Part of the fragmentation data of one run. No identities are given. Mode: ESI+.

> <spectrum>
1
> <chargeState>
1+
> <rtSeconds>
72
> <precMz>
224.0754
  m/z (Th)  Abundance
---------------------
  201.0586        177
  199.0431        786
  197.0275        208
  185.0275         97
  182.0277         78
  159.0120        175
  156.9964       1000
  142.9809        142
  139.9811        295
  116.9653        275

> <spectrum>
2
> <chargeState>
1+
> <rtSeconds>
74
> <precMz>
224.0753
  m/z (Th)  Abundance
---------------------
  201.0586        186
  199.0430        686
  197.0272        249
  185.0273         97
  182.0281         91
  159.0119        182
  156.9963       1000
  142.9807        121
  139.9813        311
  116.9652        280

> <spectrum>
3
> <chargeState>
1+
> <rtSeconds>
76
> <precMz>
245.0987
  m/z (Th)  Abundance
---------------------
  245.0974       1000
  227.1436         17
  227.1047         31
  227.0701         16
  217.1216         23
  203.1427         14
  203.1025         29
  199.1120         19
  185.0956         21
  171.1170         14

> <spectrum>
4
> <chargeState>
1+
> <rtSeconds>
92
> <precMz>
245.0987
  m/z (Th)  Abundance
---------------------
  245.0973       1000
  227.1422         10
  227.1056         22
  217.1212         21
  203.1063         14
  199.1481         11
  199.1107         19
  185.0956         19
  175.1113         11
  157.1008         11

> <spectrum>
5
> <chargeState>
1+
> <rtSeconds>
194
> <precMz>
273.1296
  m/z (Th)  Abundance
---------------------
  273.1284       1000
  261.8195         15
  255.1726         47
  255.1375         31
  231.1365         26
  231.0999         20
  227.1059         16
  213.1273         32
  203.0453         76
  110.0009         14

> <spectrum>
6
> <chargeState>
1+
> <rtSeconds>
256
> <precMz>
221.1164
  m/z (Th)  Abundance
---------------------
  221.1132       1000
  203.1415         62
  203.1040        133
  203.0689         87
  193.0835         55
  179.1052        201
  175.1102        116
  175.0745         58
  165.0534        191
  161.0945        138

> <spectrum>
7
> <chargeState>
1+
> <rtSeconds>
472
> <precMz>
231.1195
  m/z (Th)  Abundance
---------------------
  231.1185       1000
  213.1261         17
  213.0893         18
  203.1429         12
  203.1046         18
  193.9920         10
  189.1265         10
  185.1318         11
  157.1012         10
  144.1410         10

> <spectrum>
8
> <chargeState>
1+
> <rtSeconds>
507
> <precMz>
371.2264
  m/z (Th)  Abundance
---------------------
  339.9852         53
  268.2617        599
  230.0984         52
  177.1114        202
  139.9318         55
  133.0850        937
  100.9352         50
   92.0978         53
   89.0589       1000
   72.8769         59

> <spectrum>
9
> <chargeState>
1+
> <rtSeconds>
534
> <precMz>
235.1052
  m/z (Th)  Abundance
---------------------
  235.1038       1000
  217.1202         45
  217.0826         34
  193.0834         30
  189.1255         33
  179.1040         34
  175.1102         36
  175.0730         34
  151.0379        446
  111.0527        178

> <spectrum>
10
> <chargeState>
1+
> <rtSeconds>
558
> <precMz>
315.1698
  m/z (Th)  Abundance
---------------------
  315.1681       1000
  297.1844         54
  297.1457         48
  269.1895         30
  241.1220         34
  223.1476         50
  182.1391         31
  170.0844        564
  154.1072        321
   65.9985         32

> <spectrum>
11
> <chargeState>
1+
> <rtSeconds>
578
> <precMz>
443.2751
  m/z (Th)  Abundance
---------------------
  443.2800        607
  275.0871        494
  231.0615        211
  177.1107        196
  169.0247        767
  133.0849        472
  124.9988       1000
   89.0588        907
   85.1005        202
   71.0848        226

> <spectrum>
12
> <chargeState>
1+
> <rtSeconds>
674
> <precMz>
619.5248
  m/z (Th)  Abundance
---------------------
  619.5165        679
  324.2567         72
  323.2534       1000

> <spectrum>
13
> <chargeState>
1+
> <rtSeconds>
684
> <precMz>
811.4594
  m/z (Th)  Abundance
---------------------
  811.4544        737
  585.4448       1000
  583.2473        654
  555.2164        682
  375.2474        322
  325.2318        235
  314.2749        118
  301.2095        139
  285.2398        176
  270.9840        122

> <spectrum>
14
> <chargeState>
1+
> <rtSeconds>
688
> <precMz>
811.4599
  m/z (Th)  Abundance
---------------------
  811.4539        963
  585.4454        821
  583.2484       1000
  555.2172        921
  375.2473        237
  325.2315        205
  314.2737        156
  301.2117        178
  285.2397        148
  270.9857        188

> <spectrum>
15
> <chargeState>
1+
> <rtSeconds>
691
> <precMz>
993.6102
  m/z (Th)  Abundance
---------------------
  993.6060       1000
  927.8652         33
  681.3690         97
  535.3212        143
  495.7230         32
  481.2743        184
  466.5337         32
  313.2370         94
  186.1311         33
  166.0377         32

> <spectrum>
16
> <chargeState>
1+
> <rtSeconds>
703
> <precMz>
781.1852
  m/z (Th)  Abundance
---------------------
  781.1809       1000
  741.3715         26
  648.3995         20
  560.9844         22
  356.8836         21
  273.2455         28
  227.1979        103
  198.9754         19
  134.8870         20
   71.1051         20

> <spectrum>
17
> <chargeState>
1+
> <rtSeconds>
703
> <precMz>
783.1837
  m/z (Th)  Abundance
---------------------
  649.3682        267
  636.9542        323
  555.2153       1000
  527.3236        280
  435.3766        277
  365.3197        289
  295.0792        418
  224.9492        265
  191.2406        273
  177.1221        283

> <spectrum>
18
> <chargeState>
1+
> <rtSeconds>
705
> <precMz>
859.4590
  m/z (Th)  Abundance
---------------------
  859.4490        609
  603.2170        348
  583.2476       1000
  329.0248        109
  321.1768        106
  270.9839        167

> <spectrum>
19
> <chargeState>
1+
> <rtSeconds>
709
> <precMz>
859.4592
  m/z (Th)  Abundance
---------------------
  859.4481        632
  603.2159        399
  583.2474       1000
  329.0258         74
  321.1779        115
  301.2095         74
  270.9835        170

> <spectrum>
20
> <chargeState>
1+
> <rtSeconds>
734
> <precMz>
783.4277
  m/z (Th)  Abundance
---------------------
  783.4232        453
  556.2196        169
  555.2163       1000
  329.0250         57
  273.1779         81
  270.9839        106

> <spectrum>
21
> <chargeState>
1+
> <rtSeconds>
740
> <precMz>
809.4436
  m/z (Th)  Abundance
---------------------
  809.4382        734
  582.2356         52
  581.2322        510
  556.2215         93
  555.2163       1000
  329.0248         81
  299.1931         97
  273.1775         64
  270.9838        152

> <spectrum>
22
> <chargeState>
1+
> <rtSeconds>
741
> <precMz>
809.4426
  m/z (Th)  Abundance
---------------------
  809.4382        742
  582.2367         88
  581.2314        519
  556.2194        167
  555.2162       1000
  329.0251         75
  299.1938         90
  273.1778         59
  270.9836        162

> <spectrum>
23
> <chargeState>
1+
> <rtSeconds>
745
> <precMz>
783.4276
  m/z (Th)  Abundance
---------------------
  783.4242        455
  557.2182         44
  556.2205        243
  555.2173       1000
  329.0255         47
  273.1784        102
  270.9843        111

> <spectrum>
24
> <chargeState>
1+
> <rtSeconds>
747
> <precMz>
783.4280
  m/z (Th)  Abundance
---------------------
  783.4242        483
  556.2203        245
  555.2170       1000
  329.0259         46
  273.1783         95
  270.9840        109

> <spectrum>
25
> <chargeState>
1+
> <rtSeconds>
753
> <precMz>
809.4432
  m/z (Th)  Abundance
---------------------
  809.4391        797
  581.2319        585
  556.2250         57
  555.2169       1000
  329.0269         82
  299.1941         88
  288.9927         40
  273.1774         76
  270.9843        166

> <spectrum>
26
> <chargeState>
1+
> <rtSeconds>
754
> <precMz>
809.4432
  m/z (Th)  Abundance
---------------------
  809.4395        830
  581.2317        578
  555.2163       1000
  329.0255         70
  299.1941         87
  273.1793         58
  270.9834        160

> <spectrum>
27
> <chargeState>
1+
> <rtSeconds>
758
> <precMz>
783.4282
  m/z (Th)  Abundance
---------------------
  783.4236        508
  556.2199        148
  555.2165       1000
  329.0255         54
  273.1779         96
  270.9839        109

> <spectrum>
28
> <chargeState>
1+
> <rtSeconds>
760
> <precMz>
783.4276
  m/z (Th)  Abundance
---------------------
  783.4233        488
  556.2194        114
  555.2165       1000
  329.0249         45
  273.1780         91
  270.9842         98

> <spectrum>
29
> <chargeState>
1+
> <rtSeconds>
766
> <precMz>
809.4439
  m/z (Th)  Abundance
---------------------
  809.4382        788
  581.2325        607
  555.2172       1000
  329.0255         57
  299.1942         58
  273.1783         72
  270.9841        151

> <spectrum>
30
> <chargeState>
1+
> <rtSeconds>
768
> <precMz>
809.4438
  m/z (Th)  Abundance
---------------------
  809.4386        772
  581.2310        657
  555.2170       1000
  329.0257         69
  299.1953         73
  273.1768         53
  270.9839        131

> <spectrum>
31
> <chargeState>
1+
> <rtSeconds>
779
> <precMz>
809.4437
  m/z (Th)  Abundance
---------------------
  809.4387        869
  582.2354         60
  581.2322        877
  556.2175         81
  555.2164       1000
  329.0257        125
  299.1934        123
  288.9938         41
  273.1781         87
  270.9842        205

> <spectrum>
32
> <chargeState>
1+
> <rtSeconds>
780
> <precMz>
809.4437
  m/z (Th)  Abundance
---------------------
  809.4382        962
  582.2278         43
  581.2321        821
  556.2225         59
  555.2168       1000
  329.0249         92
  299.1928        111
  273.1777        101
  270.9845        190

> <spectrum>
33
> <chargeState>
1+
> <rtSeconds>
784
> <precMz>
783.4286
  m/z (Th)  Abundance
---------------------
  783.4224        531
  555.2168       1000
  329.0266         58
  286.2453         41
  285.2424         58
  273.1768         75
  270.9836        100

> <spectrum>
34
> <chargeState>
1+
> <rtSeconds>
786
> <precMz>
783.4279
  m/z (Th)  Abundance
---------------------
  783.4217        500
  555.2161       1000
  329.0249         58
  285.2409         50
  273.1773         70
  270.9837        109

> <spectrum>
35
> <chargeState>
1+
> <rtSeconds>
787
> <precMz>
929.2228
  m/z (Th)  Abundance
---------------------
  929.2153       1000
  795.6014         57
  440.9266         57
  420.0761         62
  353.4150         64
  278.2268         58
  218.1967         61
  205.9004         58
  172.0696         57
   80.9533         60

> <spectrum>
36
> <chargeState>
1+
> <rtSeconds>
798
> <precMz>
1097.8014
  m/z (Th)  Abundance
---------------------
 1097.7950       1000
  972.8685         41
  806.6254         60
  368.4467         39
  272.1599         35
  206.8563         34
  201.9079         36
  161.1686         35
  151.9742         34
   68.9694         36

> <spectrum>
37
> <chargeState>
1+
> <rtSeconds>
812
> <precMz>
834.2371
  m/z (Th)  Abundance
---------------------
  361.0236        345
  359.0249        416
  357.0657        630
  356.0677        432
  355.0677        765
  301.0568        499
  300.0598        438
  299.0599       1000
  239.0933        865
  167.0542        558

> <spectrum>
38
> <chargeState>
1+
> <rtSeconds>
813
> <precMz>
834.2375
  m/z (Th)  Abundance
---------------------
  361.0242        287
  359.0265        401
  357.0649        586
  356.0677        395
  355.0669        847
  301.0567        393
  300.0594        358
  299.0596       1000
  239.0932        977
  167.0543        630

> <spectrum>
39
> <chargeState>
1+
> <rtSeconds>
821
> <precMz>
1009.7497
  m/z (Th)  Abundance
---------------------
 1009.7433       1000
  923.4135         16
  869.7881         16
  669.2607         16
  412.2423         16
  411.9516         16
  182.8340         18
  127.1258         18
   74.9980         17
   54.0095         16

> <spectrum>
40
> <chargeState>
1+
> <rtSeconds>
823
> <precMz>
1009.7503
  m/z (Th)  Abundance
---------------------
 1009.7438       1000
  931.8135         21
  774.4361         17
  731.3226         15
  605.1630         16
  485.2888         14
  427.6791         15
  314.8187         16
  295.6948         16
  191.8902         15

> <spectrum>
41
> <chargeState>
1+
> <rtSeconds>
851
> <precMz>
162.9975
  m/z (Th)  Abundance
---------------------
  139.9811       1000
  116.9652        133

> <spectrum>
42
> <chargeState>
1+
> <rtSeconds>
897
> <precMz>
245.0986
  m/z (Th)  Abundance
---------------------
  245.0975       1000
  227.1415         11
  227.1054         29
  217.1205         26
  203.1067         14
  199.1097         18
  185.0949         18
  108.0288         10
   89.9998          9
   58.9920          9

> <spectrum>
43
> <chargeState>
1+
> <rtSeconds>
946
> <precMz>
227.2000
  m/z (Th)  Abundance
---------------------
  227.1997       1000
  209.1636         79
  199.1111         19
  199.0743          7
  185.0950          9
  175.1975          6
  114.0907         17
  100.1113         23
   99.8532          6
   62.9617          6

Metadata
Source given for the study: environmental samples
MS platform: LTQ Orbitrap Elite
Sample: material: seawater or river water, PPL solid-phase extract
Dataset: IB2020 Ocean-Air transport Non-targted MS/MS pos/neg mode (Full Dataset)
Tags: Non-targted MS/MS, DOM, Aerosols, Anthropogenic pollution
